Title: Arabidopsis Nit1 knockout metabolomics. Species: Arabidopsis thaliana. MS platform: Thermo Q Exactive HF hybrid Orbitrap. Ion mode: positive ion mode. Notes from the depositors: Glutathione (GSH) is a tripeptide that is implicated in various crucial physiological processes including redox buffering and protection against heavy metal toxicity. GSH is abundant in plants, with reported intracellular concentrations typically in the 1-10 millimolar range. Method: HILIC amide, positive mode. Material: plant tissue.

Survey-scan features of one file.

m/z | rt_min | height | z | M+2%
70.0653 | 5.08 | 2.3e6 | - | -
105.1106 | 5.09 | 4.3e6 | - | -
77.0389 | 5.09 | 6.0e5 | - | -
466.2191 | 5.10 | 4.0e6 | 1 | 5
70.0653 | 5.10 | 3.4e6 | 1 | -
516.1806 | 5.10 | 2.1e6 | 1 | -
84.0446 | 5.10 | 1.4e6 | 1 | -
124.0871 | 5.10 | 1.1e6 | - | -
449.1922 | 5.10 | 6.6e5 | 1 | -
433.1135 | 5.11 | 5.4e6 | 1 | 5
112.0758 | 5.11 | 4.6e6 | 1 | -
364.1719 | 5.11 | 4.5e6 | 1 | 2
88.0758 | 5.11 | 3.7e6 | - | -
116.0708 | 5.11 | 2.2e6 | 1 | -
140.0708 | 5.11 | 2.0e6 | - | -
287.0554 | 5.11 | 1.2e6 | 1 | -
64.3508 | 5.11 | 6.4e5 | - | -
176.1106 | 5.12 | 2.8e6 | 1 | -
113.1636 | 5.12 | 1.3e6 | - | -
458.2391 | 5.14 | 1.5e6 | 1 | -
422.1075 | 5.14 | 6.0e5 | 1 | -
124.1123 | 5.15 | 2.3e6 | 1 | -
204.0878 | 5.15 | 1.8e6 | 1 | 11
481.1349 | 5.15 | 1.5e6 | 1 | 12
270.1551 | 5.15 | 1.4e6 | 1 | -
464.1085 | 5.15 | 9.2e5 | 1 | -
253.1285 | 5.15 | 9.1e5 | - | -
214.1014 | 5.15 | 6.1e5 | - | -
88.0760 | 5.16 | 3.0e6 | - | -
249.1160 | 5.16 | 6.2e5 | - | -
293.1170 | 5.17 | 2.7e6 | 1 | 5
314.1813 | 5.17 | 9.1e5 | - | -
542.2605 | 5.18 | 5.8e5 | 1 | -
117.0575 | 5.20 | 1.5e6 | - | -
326.1239 | 5.20 | 1.1e6 | 1 | -
437.0786 | 5.20 | 9.2e5 | - | -
527.3335 | 5.20 | 8.7e5 | - | -
457.2074 | 5.20 | 8.6e5 | 1 | -
566.3099 | 5.20 | 7.8e5 | 1 | -
211.0606 | 5.20 | 7.6e5 | - | -
259.1235 | 5.20 | 6.6e5 | - | -
191.1433 | 5.21 | 8.4e5 | 1 | -
369.1119 | 5.21 | 7.2e5 | 1 | -
341.1349 | 5.21 | 6.1e5 | 1 | -
506.1665 | 5.22 | 4.1e6 | 1 | 5
343.0998 | 5.22 | 2.7e6 | 1 | 10
213.0367 | 5.22 | 9.1e5 | - | -
111.0919 | 5.22 | 8.1e5 | - | -
402.2492 | 5.22 | 7.0e5 | - | -
324.1084 | 5.22 | 6.2e5 | - | -
325.1074 | 5.22 | 6.0e5 | 1 | -
73.0649 | 5.23 | 1.6e6 | - | -
275.1106 | 5.23 | 7.1e5 | - | -
388.1609 | 5.23 | 6.2e5 | 1 | -
117.0575 | 5.24 | 2.0e6 | 1 | -
124.0871 | 5.24 | 9.8e5 | - | -
85.0286 | 5.24 | 9.1e5 | - | -
520.3406 | 5.24 | 3.3e6 | 1 | -
118.0653 | 5.24 | 2.2e6 | - | -
145.0498 | 5.24 | 1.0e6 | - | -
289.1340 | 5.24 | 6.1e5 | 1 | -
97.0286 | 5.24 | 5.8e5 | - | -
528.1808 | 5.24 | 5.7e5 | 1 | -
205.0433 | 5.25 | 3.5e6 | 1 | 5
153.1276 | 5.25 | 2.6e6 | 1 | -
470.1453 | 5.25 | 2.6e6 | 1 | -
558.1913 | 5.25 | 2.0e6 | 1 | -
458.2393 | 5.25 | 1.8e6 | 1 | -
505.1824 | 5.25 | 1.7e6 | 1 | 4
319.1448 | 5.25 | 1.6e6 | 1 | -
381.1121 | 5.25 | 1.2e6 | 1 | -
147.0554 | 5.25 | 1.1e6 | - | -
189.0483 | 5.25 | 9.7e5 | 1 | -
219.0590 | 5.25 | 6.3e5 | - | -
166.0727 | 5.25 | 5.9e5 | - | -
145.0526 | 5.25 | 5.8e5 | - | -
206.0512 | 5.26 | 5.1e6 | 1 | 4
479.0796 | 5.26 | 3.2e6 | 1 | 9
162.0948 | 5.26 | 2.5e6 | - | -
513.1332 | 5.26 | 2.2e6 | 1 | 8
177.0484 | 5.26 | 1.9e6 | - | -
368.2284 | 5.26 | 9.4e5 | 1 | -
99.7785 | 5.26 | 8.2e5 | - | -
448.1820 | 5.27 | 3.1e6 | 1 | 6
158.0273 | 5.28 | 5.5e6 | - | -
518.3250 | 5.28 | 2.9e6 | 1 | -
216.0952 | 5.28 | 5.9e5 | - | -
269.1024 | 5.28 | 2.5e6 | 1 | -
259.1235 | 5.28 | 6.9e5 | - | -
324.1480 | 5.29 | 3.4e6 | 1 | -
421.1315 | 5.29 | 6.6e5 | 1 | -
520.3409 | 5.30 | 2.4e6 | - | -
507.2725 | 5.31 | 2.7e6 | 1 | -
489.2619 | 5.31 | 1.5e6 | 1 | -
66.1156 | 5.31 | 1.2e6 | - | -
68.1296 | 5.31 | 1.0e6 | - | -
208.0828 | 5.31 | 3.7e6 | 1 | 9
370.1358 | 5.31 | 2.7e6 | 1 | 9
214.1021 | 5.32 | 7.9e5 | - | -
214.1006 | 5.32 | 6.8e5 | - | -
346.1502 | 5.33 | 5.5e6 | 1 | 3
169.2573 | 5.33 | 5.1e6 | 1 | -
254.0849 | 5.33 | 2.6e6 | 1 | -
132.0479 | 5.33 | 2.0e6 | - | -
84.1261 | 5.33 | 7.8e5 | - | -
416.1380 | 5.34 | 2.6e6 | 1 | -
190.0977 | 5.34 | 6.8e5 | - | -
88.0507 | 5.35 | 1.1e6 | - | -
538.1651 | 5.35 | 8.6e5 | - | -
464.2134 | 5.35 | 1.2e6 | 1 | -
367.0795 | 5.35 | 9.1e5 | 1 | -
469.1687 | 5.35 | 5.7e5 | 1 | -
520.3407 | 5.36 | 2.5e6 | 1 | -
88.0507 | 5.36 | 1.8e6 | - | -
485.1427 | 5.36 | 1.0e6 | 1 | -
373.2340 | 5.37 | 6.7e5 | 1 | -
507.2725 | 5.38 | 3.0e6 | 1 | -
303.1055 | 5.38 | 2.5e6 | 1 | 4
298.1501 | 5.38 | 2.4e6 | 1 | -
129.1024 | 5.38 | 2.4e6 | - | -
84.0446 | 5.38 | 1.6e6 | - | -
489.2619 | 5.38 | 1.4e6 | 1 | -
319.0795 | 5.38 | 1.2e6 | 1 | -
127.0729 | 5.38 | 9.1e5 | - | -
357.0856 | 5.38 | 7.8e5 | - | -
101.0599 | 5.38 | 7.1e5 | - | -
232.1295 | 5.38 | 6.6e5 | - | -
214.0852 | 5.38 | 1.3e6 | - | -
214.0804 | 5.38 | 8.2e5 | - | -
144.9824 | 5.39 | 2.0e6 | - | -
99.0555 | 5.39 | 1.7e6 | - | -
81.0449 | 5.39 | 7.0e5 | - | -
134.0813 | 5.40 | 3.8e6 | 1 | -
277.1042 | 5.40 | 7.2e5 | - | -
382.2076 | 5.40 | 6.6e5 | - | -
158.0814 | 5.41 | 3.7e6 | - | -
496.3404 | 5.42 | 5.1e6 | 1 | -
88.0758 | 5.42 | 4.3e6 | - | -
310.1475 | 5.42 | 4.3e6 | 1 | 4
473.1528 | 5.42 | 1.2e6 | 1 | -
133.0721 | 5.42 | 9.8e5 | - | -
531.1287 | 5.42 | 3.4e6 | 1 | 5
703.1492 | 5.42 | 3.3e6 | 1 | 12
719.1231 | 5.42 | 3.1e6 | 1 | 17
191.0487 | 5.42 | 3.1e6 | 1 | 7
220.1083 | 5.42 | 1.9e6 | 1 | -
528.1805 | 5.42 | 1.4e6 | 1 | -
807.3460 | 5.42 | 1.1e6 | 1 | 13
366.1276 | 5.42 | 9.8e5 | 1 | -
488.1406 | 5.42 | 8.0e5 | 1 | -
518.3248 | 5.43 | 3.0e6 | 1 | -
127.1231 | 5.43 | 2.0e6 | - | -
305.1170 | 5.43 | 1.8e6 | 1 | -
366.1777 | 5.43 | 1.4e6 | 1 | -
92.0370 | 5.43 | 1.2e6 | - | -
116.0708 | 5.43 | 7.9e5 | - | -
386.1288 | 5.43 | 7.0e5 | 1 | -
289.1339 | 5.43 | 6.4e5 | - | -
240.0692 | 5.44 | 2.5e6 | - | -
376.1609 | 5.44 | 1.0e6 | 1 | -
84.0809 | 5.44 | 7.2e5 | - | -
402.1223 | 5.45 | 2.8e6 | 1 | -
103.0544 | 5.45 | 1.4e6 | - | -
499.1058 | 5.45 | 5.8e5 | 1 | -
118.0323 | 5.46 | 3.0e6 | - | -
118.0653 | 5.46 | 2.7e6 | - | -
341.1634 | 5.46 | 2.5e6 | 1 | -
357.1044 | 5.46 | 2.0e6 | - | -
270.1551 | 5.46 | 2.0e6 | 1 | -
253.1286 | 5.46 | 1.5e6 | - | -
234.1240 | 5.46 | 7.3e5 | 1 | -
119.5404 | 5.46 | 6.2e5 | - | -
385.1247 | 5.47 | 3.4e6 | - | -
84.0446 | 5.47 | 1.6e6 | - | -
126.0664 | 5.47 | 1.5e6 | - | -
120.0657 | 5.47 | 1.4e6 | - | -
279.1199 | 5.47 | 1.3e6 | - | -
556.2397 | 5.47 | 1.2e6 | - | -
552.2085 | 5.47 | 1.0e6 | - | -
60.0447 | 5.47 | 5.8e5 | - | -
175.0392 | 5.48 | 3.4e6 | 1 | -
147.0442 | 5.48 | 2.6e6 | 1 | -
91.0544 | 5.48 | 2.2e6 | 1 | -
119.0493 | 5.48 | 1.6e6 | 1 | -
225.0760 | 5.48 | 1.2e6 | 1 | -
397.1650 | 5.48 | 1.1e6 | - | -
460.1456 | 5.48 | 9.5e5 | - | -
414.1618 | 5.48 | 8.0e5 | - | -
72.0809 | 5.48 | 6.4e5 | - | -
332.1245 | 5.48 | 5.9e5 | - | -
736.3183 | 5.48 | 5.9e5 | 1 | -
89.5265 | 5.48 | 3.4e6 | - | -
89.5283 | 5.48 | 2.1e6 | - | -
130.0653 | 5.48 | 1.8e6 | 1 | -
458.2393 | 5.48 | 8.8e5 | - | -
441.1000 | 5.49 | 1.0e6 | - | -
105.0701 | 5.49 | 7.0e5 | - | -
307.1768 | 5.50 | 2.9e6 | 1 | -
232.1199 | 5.50 | 1.1e6 | - | -
214.1012 | 5.50 | 6.5e5 | - | -
